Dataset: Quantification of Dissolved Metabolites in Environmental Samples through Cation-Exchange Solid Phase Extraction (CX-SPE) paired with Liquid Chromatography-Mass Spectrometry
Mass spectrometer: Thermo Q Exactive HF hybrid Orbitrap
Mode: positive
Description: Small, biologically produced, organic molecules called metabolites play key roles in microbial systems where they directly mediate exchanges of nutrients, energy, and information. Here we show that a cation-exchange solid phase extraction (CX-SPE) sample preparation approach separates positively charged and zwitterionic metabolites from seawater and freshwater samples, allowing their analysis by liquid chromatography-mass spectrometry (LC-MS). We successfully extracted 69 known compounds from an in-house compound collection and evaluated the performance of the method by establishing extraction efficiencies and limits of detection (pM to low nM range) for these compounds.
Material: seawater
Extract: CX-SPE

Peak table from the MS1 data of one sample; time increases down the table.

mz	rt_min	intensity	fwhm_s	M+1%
411.261	5.68	3.4e4	45	-
155.087	5.68	2.9e4	42	-
416.373	5.68	2.4e4	7	-
397.398	5.68	1.8e4	10	-
180.160	5.70	3.4e4	22	-
366.211	5.70	3.2e4	17	-
403.234	5.70	2.9e4	39	-
137.108	5.70	2.7e4	22	-
452.322	5.70	2.6e4	37	-
174.113	5.70	2.2e4	8	-
61.062	5.70	2.1e4	64	-
163.087	5.70	2.1e4	18	-
153.077	5.70	2.0e4	51	-
82.066	5.70	2.0e4	10	-
136.076	5.71	2.4e4	52	-
240.233	5.71	1.9e4	11	-
168.065	5.71	1.8e4	7	-
331.202	5.73	4.0e4	22	-
663.454	5.73	2.8e4	9	-
198.149	5.73	2.5e4	89	-
164.107	5.73	2.4e4	27	-
289.176	5.73	2.3e4	17	-
506.040	5.75	2.5e4	7	-
358.163	5.75	2.4e4	34	-
224.100	5.75	2.0e4	7	-
105.045	5.76	1.1e5	7	-
245.981	5.76	5.1e4	14	-
144.928	5.76	2.9e4	36	-
457.069	5.76	2.8e4	11	-
355.103	5.76	2.6e4	11	-
318.300	5.76	2.4e4	51	-
217.107	5.76	2.2e4	32	-
209.129	5.76	2.1e4	9	-
302.223	5.76	2.0e4	7	-
420.121	5.78	1.3e5	128	-
79.042	5.78	3.7e4	51	-
220.133	5.78	3.0e4	193	-
107.071	5.78	2.8e4	51	-
410.184	5.78	2.7e4	25	-
78.956	5.78	2.6e4	16	-
113.084	5.78	2.3e4	9	-
158.118	5.78	2.1e4	29	-
370.234	5.78	1.9e4	9	-
405.200	5.79	8.8e4	86	-
121.029	5.79	3.3e4	174	-
136.051	5.79	3.1e4	18	-
391.190	5.79	2.5e4	26	-
422.202	5.79	2.2e4	14	-
316.176	5.79	1.9e4	9	-
286.249	5.81	4.5e4	251	-
146.118	5.81	4.0e4	42	-
388.254	5.81	2.3e4	21	-
224.092	5.81	1.9e4	6	-
244.134	5.82	5.3e4	13	-
158.154	5.82	3.9e4	217	-
399.347	5.82	2.8e4	100	-
149.060	5.82	2.4e4	7	-
209.154	5.84	3.7e4	133	-
512.504	5.84	2.7e4	51	-
258.243	5.84	1.8e4	13	-
117.114	5.86	1.3e5	15	-
292.036	5.86	8.8e4	83	-
141.198	5.86	4.5e4	5	-
154.086	5.86	2.6e4	8	-
94.053	5.86	2.2e4	16	-
365.207	5.87	1.0e5	424	-
445.383	5.87	5.8e4	235	-
78.034	5.87	4.5e4	13	-
141.511	5.87	4.3e4	13	-
436.343	5.87	4.2e4	20	-
505.121	5.87	2.9e4	17	-
315.301	5.87	2.8e4	15	-
67.030	5.87	2.4e4	5	-
213.094	5.89	1.3e5	6	-
339.621	5.89	1.0e5	44	-
96.058	5.89	3.3e4	44	-
281.150	5.89	2.5e4	93	-
388.212	5.89	2.3e4	8	-
277.199	5.90	4.8e4	65	-
128.071	5.90	3.1e4	17	-
84.045	5.90	2.5e4	44	-
257.153	5.92	1.1e5	12	-
144.138	5.92	3.5e4	221	-
680.481	5.92	2.6e4	51	-
708.512	5.92	2.5e4	7	-
358.234	5.92	2.4e4	34	-
245.113	5.92	2.3e4	21	-
380.174	5.93	8.3e4	151	-
442.275	5.93	5.9e4	326	-
119.069	5.93	5.6e4	16	-
475.297	5.93	3.7e4	5	-
228.033	5.93	3.2e4	13	-
288.144	5.93	2.9e4	17	-
229.199	5.93	2.8e4	168	-
314.180	5.93	2.7e4	7	-
252.049	5.93	2.4e4	13	-
140.950	5.95	4.8e4	13	-
506.206	5.95	3.4e4	53	-
352.047	5.95	2.9e4	13	-
195.088	5.95	2.4e4	13	-
